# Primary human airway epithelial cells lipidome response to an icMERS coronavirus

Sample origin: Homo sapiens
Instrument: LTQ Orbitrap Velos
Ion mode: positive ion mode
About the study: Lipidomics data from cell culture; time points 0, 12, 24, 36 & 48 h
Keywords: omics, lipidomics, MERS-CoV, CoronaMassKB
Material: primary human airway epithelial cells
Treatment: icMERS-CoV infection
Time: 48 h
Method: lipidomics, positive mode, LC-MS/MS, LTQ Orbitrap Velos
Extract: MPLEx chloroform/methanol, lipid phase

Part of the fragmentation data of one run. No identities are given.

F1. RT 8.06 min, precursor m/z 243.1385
strong (>30%): 105.0612 225.1481
medium (5-30%): 165.0727 183.1317 111.1294 207.1365 201.1398
weak (<5%): 197.1089 215.1308 187.1755

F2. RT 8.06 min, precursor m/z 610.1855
strong (>30%): 355.0707
medium (5-30%): 285.0101 299.0623 221.0847 239.0953 149.0451 415.0373 281.0517 400.9855 418.9963

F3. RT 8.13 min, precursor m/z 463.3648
strong (>30%): 376.2655
medium (5-30%): 446.1905 445.1953
weak (<5%): 405.2045 388.2788 377.2732 403.1696

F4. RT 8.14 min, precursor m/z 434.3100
strong (>30%): 389.2535 376.3216
medium (5-30%): 388.2486 416.2794 417.2466
weak (<5%): 371.3445 283.2425 269.1873 390.1893

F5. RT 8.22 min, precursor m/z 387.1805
strong (>30%): 105.0764 281.1051
medium (5-30%): 263.1135 127.0328 265.1282 119.0549 233.1019
weak (<5%): 245.1309 369.2840 145.1227

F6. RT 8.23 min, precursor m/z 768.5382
strong (>30%): 193.1073 627.6256 708.5233 636.2568 751.4004 750.4457 733.3224 487.0759 670.1852 715.6282

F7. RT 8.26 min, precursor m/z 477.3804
strong (>30%): 102.0741
medium (5-30%): 376.2872 377.3060
weak (<5%): 378.3418

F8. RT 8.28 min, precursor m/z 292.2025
strong (>30%): 209.1298 274.0883 275.1573
medium (5-30%): 210.1463 218.1741 264.2384 236.1329 170.1603 219.2391 234.2587

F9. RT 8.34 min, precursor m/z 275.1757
strong (>30%): 219.0537
medium (5-30%): 257.1829 247.1742 233.2173
weak (<5%): 258.2188 215.2403 239.1884 217.1873 220.0119 153.1707

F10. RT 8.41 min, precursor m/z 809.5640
strong (>30%): 434.2548 791.6718
medium (5-30%): 416.2824 721.6775 679.9612 665.4056 677.4513 765.3590 432.2715 712.8268

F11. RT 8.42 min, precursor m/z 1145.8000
strong (>30%): 1127.8463 902.8663 861.5978 986.5702 763.0959 742.5929 1101.7899
medium (5-30%): 657.2344 646.6053 498.7140

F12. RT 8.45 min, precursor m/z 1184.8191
strong (>30%): 1167.9713 664.9086 989.5510 1065.6176 550.3632 439.4932 770.9473
medium (5-30%): 1022.8286 1038.6604 1145.6602

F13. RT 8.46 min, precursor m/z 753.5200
strong (>30%): 377.2712 378.2272 376.2634
weak (<5%): 378.8539

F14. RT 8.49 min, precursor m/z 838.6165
strong (>30%): 653.6824 751.6021 207.9680 631.6821 740.7678
medium (5-30%): 821.3660 671.6998 741.7129 822.4595 689.3669

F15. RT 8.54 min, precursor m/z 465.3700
strong (>30%): 378.2714 376.2715 377.2770
medium (5-30%): 447.2468 407.2862 405.1628 435.1946
weak (<5%): 251.0981 421.2441 429.3228

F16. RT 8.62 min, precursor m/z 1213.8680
strong (>30%): 1145.6599 1196.6277 1126.7333 902.7385 595.3743 838.5424 1027.4993 1127.7466 970.3691 931.3895

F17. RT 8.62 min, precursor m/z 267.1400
strong (>30%): 147.0807 209.0964
medium (5-30%): 267.1399 105.0338 164.0836 149.0600 119.0495 147.0442 129.0702
weak (<5%): 131.0493

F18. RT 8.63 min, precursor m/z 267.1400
strong (>30%): 147.0322 249.1073 209.0606
medium (5-30%): 231.1309
weak (<5%): 189.0525 221.2366 211.1078 191.1645 235.2069 169.1248

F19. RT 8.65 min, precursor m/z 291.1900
strong (>30%): 273.2365 209.0748 274.2738
medium (5-30%): 245.2628 231.2109 263.2415 235.2049 233.2271 249.2581 169.2173

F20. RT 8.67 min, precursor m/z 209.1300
strong (>30%): 191.1233 126.0798
medium (5-30%): 181.2025 125.1173 167.1644 163.1994 149.0409 123.1402 153.1565 192.0898

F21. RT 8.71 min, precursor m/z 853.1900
strong (>30%): 853.1973 237.0763
medium (5-30%): 429.1189 621.1611
weak (<5%): 193.0500 385.0927 577.1370

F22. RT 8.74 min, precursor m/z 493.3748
strong (>30%): 118.0585
medium (5-30%): 475.2700 433.3160 435.4104 376.4259 476.3218
weak (<5%): 377.3585 457.2285 378.3749 434.4284

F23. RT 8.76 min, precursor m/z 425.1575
strong (>30%): 407.3698 379.3551 365.1984
medium (5-30%): 380.3009 408.3129 351.3356 389.2318 381.2925 393.3004 337.3527

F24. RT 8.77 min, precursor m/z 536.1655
strong (>30%): 299.0622 149.0451 281.0516 344.9769
medium (5-30%): 167.0557 415.0372 359.0290 221.0846 225.0433 223.0637

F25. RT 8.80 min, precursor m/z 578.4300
strong (>30%): 203.1328
medium (5-30%): 560.4349 143.0323 561.4109 518.3237 202.1789
weak (<5%): 203.9608 520.4283 543.4345 376.2951

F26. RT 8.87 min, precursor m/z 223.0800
strong (>30%): 205.1201 105.0328
medium (5-30%): 145.0156 207.0198 177.0806 165.1593 187.1339 195.1651 181.1044 151.1084

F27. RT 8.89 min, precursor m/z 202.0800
strong (>30%): 184.2094 142.1120
medium (5-30%): 185.2057 160.1491 143.0461 199.1074 144.9466 131.1418
weak (<5%): 173.1492 157.1788

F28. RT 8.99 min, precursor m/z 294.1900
strong (>30%): 210.1337 276.2589 209.1985
medium (5-30%): 211.1153 275.2814 277.2188 220.1874 195.1622

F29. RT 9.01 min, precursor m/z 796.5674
strong (>30%): 778.8156 779.5305 605.6437 709.5941 666.4142 758.8622 761.5256 712.1704 674.2795 551.3159

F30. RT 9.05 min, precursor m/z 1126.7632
strong (>30%): 1108.6451 844.3049 1040.9976 1083.5627
medium (5-30%): 842.6508 773.2966 1001.3335 522.2089 1074.3949 441.1057

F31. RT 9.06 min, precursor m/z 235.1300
strong (>30%): 217.1623 193.1461
medium (5-30%): 179.0902 189.1721 105.0489
weak (<5%): 149.0903 191.1128 135.0385 207.1606 175.1902

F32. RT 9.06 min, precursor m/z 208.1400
strong (>30%): 125.0711 91.0544 130.0733 92.0578
medium (5-30%): 191.1177 149.0603 106.8982

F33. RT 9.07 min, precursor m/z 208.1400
strong (>30%): 190.2246 130.1699 189.1444 191.1168 150.0902 129.0466 137.0834 125.1505
medium (5-30%): 163.0490 179.1961

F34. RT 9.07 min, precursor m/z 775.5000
strong (>30%): 399.2452 400.2479 398.2419
weak (<5%): 382.2056

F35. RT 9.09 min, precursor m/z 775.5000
strong (>30%): 399.2960 400.2890 398.2867

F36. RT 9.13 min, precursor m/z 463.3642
strong (>30%): 376.2596
medium (5-30%): 463.3639 302.1772 246.1147 189.7777 436.1925 201.9495 278.3141 444.6524
weak (<5%): 106.8962

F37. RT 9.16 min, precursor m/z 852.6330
strong (>30%): 237.0762 429.1176 621.1597
medium (5-30%): 207.9984 193.0497 102.0291 245.7513 302.1742 363.7957 182.2079

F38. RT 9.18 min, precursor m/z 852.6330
strong (>30%): 765.6334 834.4655 643.1160 808.7029
medium (5-30%): 621.2834 667.6918 817.6821 237.1169 568.4207 429.2747

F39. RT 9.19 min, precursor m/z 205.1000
strong (>30%): 187.1914 149.1215
medium (5-30%): 145.1324 163.1807 203.0209 201.0575 199.1916 164.0623 147.1158
weak (<5%): 123.8717

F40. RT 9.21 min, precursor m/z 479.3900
strong (>30%): 102.1132 461.3376 103.1066 376.3217
medium (5-30%): 377.2745 104.1005 421.1589 419.1643 462.3513 378.3893

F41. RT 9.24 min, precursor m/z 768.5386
strong (>30%): 750.3685 278.2238 719.6735
medium (5-30%): 733.3463 708.0343 393.2364 638.4120 682.6183 588.1324 583.0892

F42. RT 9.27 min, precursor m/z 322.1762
strong (>30%): 304.2298
medium (5-30%): 303.2773 305.1432 238.1559 286.2003 262.3086 248.1213 261.3027 278.1809 290.2733

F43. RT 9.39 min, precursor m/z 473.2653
strong (>30%): 372.2215 371.2160 429.1187
medium (5-30%): 119.0861 164.8867 119.8590 351.4229 341.1578 470.7442 106.8920

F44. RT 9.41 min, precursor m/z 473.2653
strong (>30%): 455.2778 456.1813 413.0530
medium (5-30%): 372.3898 371.2717 429.2410 415.3230 417.3602 385.2948 373.3606

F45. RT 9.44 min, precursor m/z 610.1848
strong (>30%): 355.0704 285.0099
medium (5-30%): 221.0846 299.0621 239.0952 149.0451 281.0515 400.9852 415.0372 418.9956

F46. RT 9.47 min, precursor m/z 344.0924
strong (>30%): 327.1866 326.1504
medium (5-30%): 223.1183 299.1098 309.2137 241.2795 224.1211 298.2799 284.1653 316.2059

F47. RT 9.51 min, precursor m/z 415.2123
strong (>30%): 119.0331 295.0867
medium (5-30%): 397.2450 277.0680 279.1465 126.9646
weak (<5%): 132.9879 351.2004 247.0806 367.0776

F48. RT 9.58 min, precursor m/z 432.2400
strong (>30%): 415.2690 387.1802 320.9512 414.3043 322.9313
medium (5-30%): 374.3431 369.2414 344.1552 397.2990 267.2347

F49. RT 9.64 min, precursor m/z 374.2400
strong (>30%): 356.2953 357.2732
medium (5-30%): 355.2314 341.2335 328.2298 311.2357 358.2042 339.3049 329.2776 318.2080

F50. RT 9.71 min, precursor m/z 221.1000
strong (>30%): 203.1080
medium (5-30%): 193.1289 165.1532 143.1431 163.1364 99.1325 161.1142 149.1640 179.1206 105.1223

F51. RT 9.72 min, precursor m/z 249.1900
strong (>30%): 231.1088
medium (5-30%): 193.1002 175.0570 135.0143 149.0260 132.0948 191.0670 127.0771 179.0923 189.0926

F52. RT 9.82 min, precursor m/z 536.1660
strong (>30%): 299.0621 149.0451 281.0515 344.9767
medium (5-30%): 167.0556 415.0370 359.0291 221.0846 223.0638 225.0432

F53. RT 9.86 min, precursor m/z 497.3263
strong (>30%): 410.2428 479.2659 419.3089 497.3303 401.3504 439.4009 465.2147
medium (5-30%): 437.2342 480.2458 447.2713

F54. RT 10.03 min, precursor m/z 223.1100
strong (>30%): 205.1024 105.0332
medium (5-30%): 145.0901 177.1190 163.1828 181.1250 195.2013 207.0472 187.2274 167.1459

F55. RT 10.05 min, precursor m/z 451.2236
strong (>30%): 433.2650 395.1514 387.2490
medium (5-30%): 434.2213 391.0550 377.2991 415.2202 376.3525 378.3600 405.1829

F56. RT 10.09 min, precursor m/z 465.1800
strong (>30%): 433.2078 387.2646 409.1710
medium (5-30%): 447.2530 377.2739
weak (<5%): 448.2075 331.1308 434.0207 378.3464

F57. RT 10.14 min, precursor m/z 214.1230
strong (>30%): 158.0563 196.2205 197.1215
medium (5-30%): 178.1999 172.1252 185.2023 139.1622 155.1096 141.0907 114.0851

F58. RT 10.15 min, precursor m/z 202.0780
strong (>30%): 184.2284 142.0936 141.1194
medium (5-30%): 185.1222 161.0238 159.1264
weak (<5%): 160.1227 175.0720 114.0564 100.0611

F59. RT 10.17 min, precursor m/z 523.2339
strong (>30%): 505.1634 465.1180
medium (5-30%): 463.2209 421.2441 479.2577 486.8396 506.2089 393.2063 419.2619 435.4523

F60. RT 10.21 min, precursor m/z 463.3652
strong (>30%): 376.2599
medium (5-30%): 407.1027 446.1787 275.0070 463.3622 176.9021 383.9059 235.7917
weak (<5%): 108.1100 354.4186

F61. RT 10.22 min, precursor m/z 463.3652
strong (>30%): 376.2546 446.2453 407.1117
medium (5-30%): 445.2155 390.2926
weak (<5%): 403.1802 405.3679 418.3300 341.3459 404.1032

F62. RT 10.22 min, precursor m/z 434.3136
strong (>30%): 352.1488 376.2603 381.3158 434.3150
medium (5-30%): 398.3448 416.2886 378.0964 350.2415 398.3110 416.3558

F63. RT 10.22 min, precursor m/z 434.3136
strong (>30%): 416.3543 381.3783 398.3304
medium (5-30%): 376.4338 417.3737 378.2263 363.4489 399.3456 322.9568 374.3747

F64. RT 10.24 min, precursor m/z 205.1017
strong (>30%): 187.1522 149.1769 177.1418 163.1772 135.1734
medium (5-30%): 145.1215 200.0265 201.1329 203.1105 164.0426

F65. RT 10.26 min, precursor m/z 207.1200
strong (>30%): 129.0945
medium (5-30%): 189.1259 91.0530 179.1534 147.0913 161.1549 165.2140
weak (<5%): 123.1049 135.1087 190.2068

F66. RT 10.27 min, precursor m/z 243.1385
strong (>30%): 105.0288 225.1623 197.0809
medium (5-30%): 215.1544 187.1820 183.1585 201.1805 157.0831 165.1465 169.1240

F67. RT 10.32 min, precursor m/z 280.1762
strong (>30%): 105.0335 262.1231 105.0701 91.0539 202.1230 234.1284 262.1560 248.1075 129.0712 131.0859

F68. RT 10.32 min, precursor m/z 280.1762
strong (>30%): 145.0344 263.1645 89.0158
medium (5-30%): 207.1167 150.9791 206.1123
weak (<5%): 234.1700 244.1668 220.0307 205.2401

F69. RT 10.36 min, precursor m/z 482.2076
strong (>30%): 465.2284
medium (5-30%): 464.4008 424.3293
weak (<5%): 422.1343 447.4219 437.3790 419.3398 436.4527 463.3632 423.1426

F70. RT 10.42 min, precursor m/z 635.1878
strong (>30%): 577.4880 591.2300 616.9329 617.5805 633.1758 618.4717
medium (5-30%): 575.6552 541.2919 607.0425 503.1951

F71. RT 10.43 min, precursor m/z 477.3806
strong (>30%): 102.0911
medium (5-30%): 376.2567 459.3330 460.2556 390.2746 419.0970 377.2946 417.2626 439.3893 250.2055

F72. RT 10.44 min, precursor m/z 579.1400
strong (>30%): 149.0238 193.0502 150.0271
medium (5-30%): 579.1426 194.0533 386.0966 534.1134 385.0932
weak (<5%): 535.1150 151.0285

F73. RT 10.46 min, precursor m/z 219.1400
strong (>30%): 201.1707 91.0838
medium (5-30%): 191.1804 149.1275 173.1518 141.1482 177.2058 161.2098 99.0657 159.1079

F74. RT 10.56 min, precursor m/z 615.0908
strong (>30%): 597.4734 240.0958 555.3277 358.0955 596.3835 598.5007 376.3294 357.1668 485.3812 502.4432

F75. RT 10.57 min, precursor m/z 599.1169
strong (>30%): 599.1166 184.1697 216.1234
medium (5-30%): 298.2014 385.2690 499.3024 302.1976 582.1468
weak (<5%): 191.0219 218.8979

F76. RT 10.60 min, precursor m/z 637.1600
strong (>30%): 577.1337
medium (5-30%): 113.0598 193.0498 149.0243 593.0485
weak (<5%): 548.6067 163.0568 531.5355 427.9251 471.6834

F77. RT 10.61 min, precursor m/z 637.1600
strong (>30%): 577.2190 594.2191
medium (5-30%): 619.5213 578.3345 593.1088 620.4829
weak (<5%): 635.3271 302.2102 575.4172 579.4031

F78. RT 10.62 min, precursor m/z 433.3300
strong (>30%): 415.3796 397.3713
medium (5-30%): 377.1324 379.3412 388.2811 321.0394
weak (<5%): 378.3085 398.2759 323.0292 416.3266

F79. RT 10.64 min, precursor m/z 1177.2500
strong (>30%): 695.6961 550.0886 903.7494 1159.8237 1117.5922 1071.2804 821.5789 671.3969 1037.4038 601.1782

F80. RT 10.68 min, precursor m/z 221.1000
strong (>30%): 203.2182
medium (5-30%): 165.1095 179.2100 175.1055 135.1549 142.9770 147.1279 117.0668 99.0939 161.0736

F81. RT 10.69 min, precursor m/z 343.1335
strong (>30%): 240.2163 223.0466 105.0252
medium (5-30%): 221.0641 325.1529
weak (<5%): 241.0583

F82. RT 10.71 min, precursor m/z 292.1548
strong (>30%): 121.0567 105.0521 274.2397
medium (5-30%): 275.1668 119.1421 246.1446 107.1207 209.2453 91.1226
weak (<5%): 232.1072

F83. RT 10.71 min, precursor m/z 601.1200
strong (>30%): 601.1234
weak (<5%): 216.1245 575.0944 426.8276 428.4287 362.4171 469.0083 130.8777 235.7770 589.0179

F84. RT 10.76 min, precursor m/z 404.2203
strong (>30%): 376.2599
medium (5-30%): 292.2027 105.0338 302.1873 320.1954 251.1622
weak (<5%): 99.0444 340.1786

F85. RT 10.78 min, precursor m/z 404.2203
strong (>30%): 376.3410
medium (5-30%): 387.2628 386.3032 302.2928
weak (<5%): 341.2735 369.2415 320.2704 359.2502

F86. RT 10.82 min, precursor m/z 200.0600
strong (>30%): 158.1212
medium (5-30%): 182.0725 140.0381 139.0911 181.1931 183.1573 153.1242
weak (<5%): 154.1559 116.1495 111.1309

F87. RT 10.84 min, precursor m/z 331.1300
strong (>30%): 275.1219 175.0319 231.1161
medium (5-30%): 313.2199 227.1580 211.2009 83.0863
weak (<5%): 181.1077 285.3058 273.3106

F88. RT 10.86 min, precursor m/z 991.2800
strong (>30%): 703.4537 973.3170
medium (5-30%): 559.6453 931.2083 801.4614 666.5300 931.9961 890.9525 800.1859 605.7686

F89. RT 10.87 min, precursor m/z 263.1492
strong (>30%): 105.0338
medium (5-30%): 141.0912 132.1386 149.0599 245.1549
weak (<5%): 161.0600 207.1020 235.1121 135.0805 245.0988

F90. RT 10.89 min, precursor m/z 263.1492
strong (>30%): 245.1491 132.1037 141.0735 105.0610
medium (5-30%): 217.1678 221.0882 205.2059 207.0993 161.0618 149.1162

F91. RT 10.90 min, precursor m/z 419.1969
strong (>30%): 401.2729 297.1359 402.3318
medium (5-30%): 301.1761 221.2198 359.2824 383.2961 245.1126 363.2611 275.1725

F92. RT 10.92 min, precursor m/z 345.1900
strong (>30%): 105.0337 106.0370
medium (5-30%): 107.0413 226.2169 107.0371
weak (<5%): 225.0811 224.0790

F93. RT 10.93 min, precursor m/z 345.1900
strong (>30%): 327.2411 225.0612 224.0724 223.0485 104.9778
medium (5-30%): 207.1331 106.0490 241.1745 328.1246 289.1466

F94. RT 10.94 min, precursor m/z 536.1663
strong (>30%): 299.0622 149.0451 281.0515 344.9769
medium (5-30%): 167.0557 415.0369 359.0290 221.0846 223.0637 225.0432

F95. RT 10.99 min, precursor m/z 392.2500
strong (>30%): 308.1975 392.2552 374.2444
weak (<5%): 207.1131

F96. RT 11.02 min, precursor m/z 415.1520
strong (>30%): 279.0977
medium (5-30%): 397.3032 247.0530 156.0057 261.0806 119.0751 143.0038 141.9992 293.1021
weak (<5%): 379.3104

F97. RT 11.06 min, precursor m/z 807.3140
strong (>30%): 789.4869 415.2009 807.3228 622.6545 720.7047 747.4982
medium (5-30%): 702.6558 695.3447 519.4055 763.4310

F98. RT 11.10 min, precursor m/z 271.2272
strong (>30%): 253.2531
medium (5-30%): 243.1654 235.2439 225.2808 254.2638 229.2257 215.2245 197.1642 211.1547
weak (<5%): 227.2462

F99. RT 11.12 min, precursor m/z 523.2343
strong (>30%): 465.3004
medium (5-30%): 421.2450 505.2335 393.3573 463.2391
weak (<5%): 506.1979 425.1924 339.2814 349.2339 466.1412

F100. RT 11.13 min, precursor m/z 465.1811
strong (>30%): 433.1589 387.1852
medium (5-30%): 409.1230
weak (<5%): 331.1466 392.2284 433.8274 377.1058 388.0039
